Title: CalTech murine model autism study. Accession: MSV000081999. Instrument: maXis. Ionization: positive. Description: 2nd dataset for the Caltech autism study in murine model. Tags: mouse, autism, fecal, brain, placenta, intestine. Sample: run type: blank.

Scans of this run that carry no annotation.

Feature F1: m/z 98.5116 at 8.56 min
74.938 11
77.997 13
79.021 10
86.006 12
87.002 56
88.005 22
88.052 11
93.961 7
95.009 8
96.009 73
97.008 100

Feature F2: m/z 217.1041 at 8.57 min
76.070 5
95.083 6
132.970 5
133.926 17
135.926 18
137.061 5
159.003 3
170.957 4
174.899 12
177.021 4
193.114 3
195.085 7
201.868 5
205.988 3
212.998 6
217.104 100

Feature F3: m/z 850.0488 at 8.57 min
236.960 4
313.276 5
333.060 5
359.945 4
563.968 5
675.978 5
693.984 5
785.974 4
808.001 100
809.008 13
810.037 6
850.043 46

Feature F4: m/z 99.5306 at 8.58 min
78.000 20
78.998 19
79.996 15
82.066 9
82.981 10
87.003 100
88.003 60
88.998 26
90.945 10
91.986 13
96.009 15
97.010 52
97.026 26
97.989 12
98.007 52

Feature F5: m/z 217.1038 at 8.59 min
78.029 9
128.963 8
134.013 8
140.995 12
145.085 7
151.941 13
156.973 5
157.149 5
157.999 7
170.009 8
170.974 8
173.985 7
174.962 6
180.187 6
183.136 6
192.917 6
213.967 7
217.104 100

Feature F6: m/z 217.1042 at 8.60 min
98.966 6
120.081 3
133.925 4
141.069 3
150.966 6
151.956 3
152.047 7
166.947 4
173.961 5
174.959 11
177.122 4
188.991 4
192.986 9
194.989 3
217.106 100

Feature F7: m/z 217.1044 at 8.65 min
84.957 5
135.929 6
144.967 6
151.926 6
151.940 11
154.940 7
169.953 6
172.044 7
173.981 6
174.986 5
176.957 8
189.017 9
193.979 5
194.127 8
195.053 6
199.044 5
206.870 8
217.104 100

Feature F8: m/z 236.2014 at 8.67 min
101.952 13
125.031 10
130.070 9
133.097 8
145.987 12
154.940 13
159.124 11
164.123 12
168.948 10
176.975 9
178.994 8
186.936 8
191.085 11
195.962 9
197.001 9
203.122 10
218.186 13
236.199 100

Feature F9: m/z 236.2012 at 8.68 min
82.946 9
120.063 14
125.035 11
136.001 9
145.015 10
150.128 12
157.159 17
169.101 11
174.081 12
174.897 11
178.124 7
194.971 9
207.053 8
211.972 8
219.174 9
229.998 9
232.015 9
236.201 100

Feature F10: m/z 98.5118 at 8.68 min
78.999 31
87.003 100
88.003 40
88.024 18
92.001 16
96.010 78
97.008 89

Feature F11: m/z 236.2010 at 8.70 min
82.943 10
99.984 7
105.015 8
113.133 8
133.098 6
134.938 7
136.004 7
149.060 7
152.933 9
154.894 6
177.061 11
179.181 7
190.136 6
206.983 10
212.977 6
213.953 8
213.998 9
236.201 100

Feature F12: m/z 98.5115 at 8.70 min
79.000 22
87.006 66
87.913 9
88.008 26
88.023 22
96.009 100
97.007 97

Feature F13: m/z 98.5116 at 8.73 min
77.999 10
87.004 100
88.004 30
90.946 5
96.008 42
97.008 75

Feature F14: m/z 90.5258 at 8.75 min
79.017 54
82.020 9
87.005 28
88.004 28
88.023 100
88.061 6

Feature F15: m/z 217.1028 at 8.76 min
90.978 4
133.927 8
141.000 5
147.120 6
151.942 11
153.940 7
158.017 13
158.123 5
171.022 5
174.959 7
176.013 6
176.972 5
177.965 7
193.994 5
194.035 5
199.126 7
212.991 5
217.103 100

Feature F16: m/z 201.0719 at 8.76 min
98.974 8
111.116 11
124.034 8
128.003 9
134.999 8
135.964 9
136.957 10
155.886 6
157.975 8
159.971 27
175.027 8
176.110 9
177.973 15
192.109 8
194.030 7
195.970 19
196.909 11
201.072 100

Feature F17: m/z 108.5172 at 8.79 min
77.000 57
78.001 23
86.006 42
87.005 60
88.008 29
88.954 18
89.008 22
90.900 14
90.946 22
96.006 18
97.008 21
98.012 100

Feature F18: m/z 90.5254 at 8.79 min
75.489 12
79.019 25
85.520 7
87.004 38
88.023 100

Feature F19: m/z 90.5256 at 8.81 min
79.019 22
87.004 49
88.003 52
88.023 100
89.002 8

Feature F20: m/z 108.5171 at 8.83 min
80.925 25
86.011 24
86.028 19
87.004 71
88.021 17
96.009 77
97.010 16
98.013 100
101.012 29
105.014 24

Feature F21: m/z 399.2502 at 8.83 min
83.085 15
133.974 11
139.036 12
184.072 11
199.073 21
208.996 11
212.875 12
242.895 11
246.992 13
299.160 29
312.093 11
318.899 12
357.852 13
366.204 12
379.315 24
384.086 14
397.318 15
399.255 100

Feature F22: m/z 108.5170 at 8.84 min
77.998 30
82.998 19
87.004 100
87.073 13
95.032 35
96.010 27
98.010 95
100.015 27

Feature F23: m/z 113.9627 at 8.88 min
78.932 4
89.963 7
90.000 7
90.022 6
90.948 13
91.028 8
92.026 9
95.998 6
100.941 11
102.009 13
108.009 6
108.961 7
111.015 5
113.963 100

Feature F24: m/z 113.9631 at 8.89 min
80.994 6
89.999 4
90.945 13
90.999 12
93.957 7
96.049 10
99.008 6
100.007 8
101.011 6
104.030 10
108.012 5
113.963 100

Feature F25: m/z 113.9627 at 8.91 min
85.994 25
90.000 33
90.947 29
90.992 16
91.950 14
93.952 12
102.011 18
108.009 14
108.960 10
109.021 18
109.957 11
111.880 14
112.070 6
113.962 100

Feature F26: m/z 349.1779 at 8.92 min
127.091 8
151.096 5
158.101 8
205.018 12
213.015 7
220.905 8
245.072 8
266.797 7
275.272 8
287.837 8
302.893 8
307.092 8
307.210 12
327.860 6
333.301 6
345.101 8
346.022 11
349.177 100

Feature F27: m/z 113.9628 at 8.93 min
88.025 6
90.017 8
90.951 9
91.972 13
99.024 9
100.026 6
100.940 7
103.030 9
111.015 3
112.032 7
113.962 100

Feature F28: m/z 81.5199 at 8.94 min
76.515 68
79.019 100

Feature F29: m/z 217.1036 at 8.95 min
133.927 5
135.925 11
149.966 5
151.935 9
153.932 13
155.106 5
158.008 7
158.960 6
164.103 8
169.127 6
174.946 6
175.995 6
176.955 5
181.195 7
182.110 11
190.997 6
202.954 6
217.104 100

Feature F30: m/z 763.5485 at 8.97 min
138.055 7
184.075 45
185.072 17
191.173 6
239.238 6
353.308 17
543.146 6
563.509 7
577.521 21
589.521 27
590.524 10
591.530 100
592.541 31
647.657 6
680.680 6
759.569 7
760.567 10
761.645 6

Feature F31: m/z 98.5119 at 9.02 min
80.972 6
87.004 100
90.946 13
95.992 7
96.011 44
97.010 56

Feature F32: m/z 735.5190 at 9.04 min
184.072 92
185.074 9
186.084 4
251.236 4
563.502 100
564.504 34
565.506 9
732.545 22
733.548 17

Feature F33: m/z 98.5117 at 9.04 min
77.998 12
78.996 11
82.993 8
87.003 45
87.058 6
88.003 41
90.949 12
96.009 100
97.010 89

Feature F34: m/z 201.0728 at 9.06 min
74.939 11
98.973 22
114.959 12
136.951 8
137.963 8
156.982 8
158.955 7
159.974 11
175.980 9
176.017 11
177.009 17
177.978 6
178.973 10
184.147 21
194.968 16
196.023 9
201.072 100

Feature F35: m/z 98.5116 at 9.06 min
78.001 22
78.998 31
84.945 7
86.007 12
87.003 100
87.105 11
87.982 10
88.004 51
95.029 10
96.011 36
97.010 65

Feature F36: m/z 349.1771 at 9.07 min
108.069 7
132.988 5
137.920 6
151.097 5
213.880 5
227.167 4
231.896 4
256.828 6
281.903 5
291.116 4
303.017 6
309.047 8
314.106 5
342.863 4
345.716 5
345.742 4
347.275 6
349.177 100

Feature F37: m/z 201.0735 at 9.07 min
81.070 17
98.975 21
115.941 14
132.983 12
139.997 8
140.143 10
143.995 10
155.979 27
159.941 9
159.968 14
176.958 9
176.974 10
177.012 13
177.981 27
183.147 12
186.076 11
188.956 9
201.072 100

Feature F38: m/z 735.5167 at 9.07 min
184.074 100
251.242 5
274.754 4
563.504 95
564.512 30
732.553 38
733.561 21

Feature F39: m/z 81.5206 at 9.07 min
76.513 7
79.018 100
79.518 8
80.018 7

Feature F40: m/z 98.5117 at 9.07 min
87.004 100
88.003 42
89.027 12
90.947 19
96.010 84
97.009 85

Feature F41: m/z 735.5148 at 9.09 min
125.000 8
184.072 96
185.078 10
239.236 5
313.275 5
326.276 6
563.504 100
564.510 38
565.515 5
732.553 35
733.554 16

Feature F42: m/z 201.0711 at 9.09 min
88.942 20
119.952 7
134.998 5
136.947 9
156.004 9
156.983 16
158.013 9
158.142 8
158.958 9
159.966 11
161.089 15
161.930 12
177.004 16
177.978 11
182.958 14
195.991 11
201.072 100

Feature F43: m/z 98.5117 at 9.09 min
79.002 9
82.996 10
83.049 7
83.995 7
87.003 100
88.006 30
96.009 35
97.010 59

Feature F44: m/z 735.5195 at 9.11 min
125.000 5
184.073 100
185.078 14
233.227 4
239.239 6
313.271 7
534.445 6
563.504 100
564.509 29
565.515 11
700.517 5
732.554 38
733.568 20

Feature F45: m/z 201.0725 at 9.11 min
74.952 7
98.974 17
124.118 7
133.991 7
137.967 7
158.010 12
159.014 7
159.970 6
161.102 6
161.957 9
165.133 7
174.959 7
177.008 15
177.949 8
177.980 12
178.969 12
195.017 7
201.075 100

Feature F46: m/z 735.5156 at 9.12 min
125.001 5
184.073 100
185.077 11
233.227 6
239.232 5
325.273 8
424.852 4
563.506 84
564.506 53
565.508 6
732.553 46
733.551 27

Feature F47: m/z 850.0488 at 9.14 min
140.998 5
173.131 4
228.942 4
299.927 5
313.279 7
319.934 8
401.026 4
451.951 6
508.748 5
543.961 6
563.966 6
566.830 4
604.185 4
675.982 9
805.480 5
808.004 100
808.995 18
850.055 38

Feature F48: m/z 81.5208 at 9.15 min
76.330 12
76.473 30
76.514 25
76.574 22
76.984 15
79.017 100
79.519 29

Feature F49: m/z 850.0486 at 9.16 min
250.912 7
451.954 7
460.980 5
524.250 4
547.958 4
563.517 4
577.445 4
675.981 14
681.006 4
694.006 6
713.026 4
756.001 4
808.008 100
809.003 27
810.001 7
850.058 27

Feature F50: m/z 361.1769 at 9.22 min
131.089 7
158.994 6
163.068 8
165.128 9
233.151 8
250.962 8
251.163 7
254.860 7
271.057 8
289.995 8
291.195 5
293.955 5
312.886 7
313.228 6
320.879 7
341.256 6
349.371 8
361.176 100

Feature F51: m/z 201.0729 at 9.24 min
116.984 19
128.936 10
128.967 8
131.081 8
133.078 12
150.969 10
158.005 8
158.889 10
161.066 10
173.003 8
177.979 27
178.945 11
178.979 8
179.049 9
182.961 10
195.009 11
195.034 8
201.072 100

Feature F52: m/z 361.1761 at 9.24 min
83.087 14
145.101 9
171.062 23
172.142 11
206.132 12
213.041 11
218.077 11
231.047 12
263.865 13
267.274 9
298.903 11
316.259 12
318.922 12
334.036 14
334.848 11
337.894 10
343.938 14
361.177 100

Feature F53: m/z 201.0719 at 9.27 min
106.998 9
114.954 9
115.977 9
118.963 15
153.009 16
155.022 16
158.958 18
160.079 8
165.128 9
173.989 5
174.902 9
176.986 6
177.978 37
183.104 7
194.034 5
195.039 4
199.014 12
201.071 100

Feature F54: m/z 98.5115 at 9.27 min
77.998 23
86.005 15
87.003 100
88.006 36
88.021 30
92.948 17
96.009 61
97.009 23

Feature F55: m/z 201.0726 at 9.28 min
83.087 14
97.103 10
100.111 10
134.996 12
155.029 10
157.036 12
158.994 9
159.969 15
161.109 10
168.069 9
173.126 11
174.977 12
175.099 9
177.088 12
177.980 47
183.146 15
184.145 11
201.072 100

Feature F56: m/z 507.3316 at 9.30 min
109.100 9
115.090 11
141.975 10
155.070 9
204.916 9
225.132 10
266.047 9
295.177 10
311.193 10
317.815 11
364.774 11
432.892 9
435.822 11
436.158 9
475.108 11
489.228 10
502.966 12
507.326 100

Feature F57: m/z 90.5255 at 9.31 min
78.061 7
79.018 74
87.004 41
87.111 10
88.005 13
88.022 100
88.081 7
89.001 14

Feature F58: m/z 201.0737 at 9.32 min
132.988 13
134.986 8
143.984 10
145.950 12
148.089 8
156.141 9
156.173 10
156.987 12
159.972 10
167.100 12
168.079 16
177.957 8
177.978 12
183.151 11
185.084 10
195.017 16
196.978 11
201.072 100

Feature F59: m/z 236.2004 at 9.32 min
90.977 9
99.080 9
107.999 16
129.057 14
131.963 8
147.971 8
156.889 16
168.982 13
170.099 11
173.987 11
174.904 14
178.122 8
191.993 16
195.990 8
202.154 9
213.000 8
218.099 9
236.201 100

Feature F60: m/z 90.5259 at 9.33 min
77.998 10
78.993 6
79.018 52
80.017 8
86.015 6
87.006 22
88.003 27
88.024 100
89.007 8

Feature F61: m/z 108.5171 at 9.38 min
77.998 15
79.995 18
86.004 27
87.004 100
95.012 31
96.009 74
98.014 64

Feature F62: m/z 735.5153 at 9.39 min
86.096 5
124.999 4
184.073 91
185.075 12
313.272 5
325.272 4
563.503 100
564.506 32
565.505 7
732.557 44
733.547 27

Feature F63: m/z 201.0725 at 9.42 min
88.079 8
102.060 8
102.091 9
108.042 10
120.058 9
130.968 8
131.018 9
153.958 8
156.942 8
159.966 12
174.014 10
176.958 10
177.958 13
177.980 12
178.984 8
185.905 19
195.964 12
201.073 100

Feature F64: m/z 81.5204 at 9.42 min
76.515 58
79.017 100
80.013 27

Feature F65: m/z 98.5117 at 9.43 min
86.004 5
87.004 100
88.004 23
88.023 7
90.947 5
92.944 5
96.011 14
97.008 56

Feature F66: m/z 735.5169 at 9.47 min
125.001 13
149.134 4
184.072 100
185.077 6
251.237 6
313.273 9
325.272 10
326.274 5
563.503 100
564.509 50
565.507 10
732.491 4
732.557 62
733.560 33

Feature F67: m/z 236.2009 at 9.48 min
103.074 72
106.026 49
109.104 56
110.097 64
121.099 77
125.032 56
173.973 46
174.893 69
180.111 100
189.175 92
190.920 69
196.983 49
211.960 64
213.918 67
221.156 59
225.027 62
231.933 62
233.939 56

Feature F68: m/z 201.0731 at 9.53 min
98.979 9
128.958 11
130.945 7
132.963 9
153.976 13
159.970 8
160.061 11
161.095 9
174.959 8
176.967 8
177.008 13
177.099 12
178.070 8
183.147 7
195.021 20
197.013 9
197.096 11
201.072 100

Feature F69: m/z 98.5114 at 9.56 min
86.008 19
87.004 100
88.002 75
90.947 15
92.948 13
95.009 17
96.010 97
97.008 57

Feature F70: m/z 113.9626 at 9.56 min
75.942 8
99.006 26
102.010 16
102.983 14
103.953 15
107.962 18
108.003 14
113.964 100

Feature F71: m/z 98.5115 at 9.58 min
74.939 15
77.999 52
83.883 9
85.991 16
87.004 98
88.004 65
88.994 17
90.002 19
92.948 11
96.009 17
97.010 100

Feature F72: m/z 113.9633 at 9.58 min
83.059 12
89.998 22
90.947 19
91.000 10
96.023 9
99.008 21
102.955 15
113.963 100

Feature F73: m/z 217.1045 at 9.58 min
80.947 5
81.059 6
87.039 4
133.930 14
138.979 5
151.939 6
154.973 4
155.973 4
157.101 4
158.000 3
173.101 5
174.953 9
176.021 5
201.114 6
207.850 7
217.104 100

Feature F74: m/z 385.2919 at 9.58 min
85.100 6
107.085 5
109.060 4
162.949 5
207.931 5
210.872 4
233.169 6
277.092 4
302.835 4
312.197 5
324.921 5
330.160 5
331.261 5
336.869 6
344.221 5
367.280 7
383.173 7
385.293 100
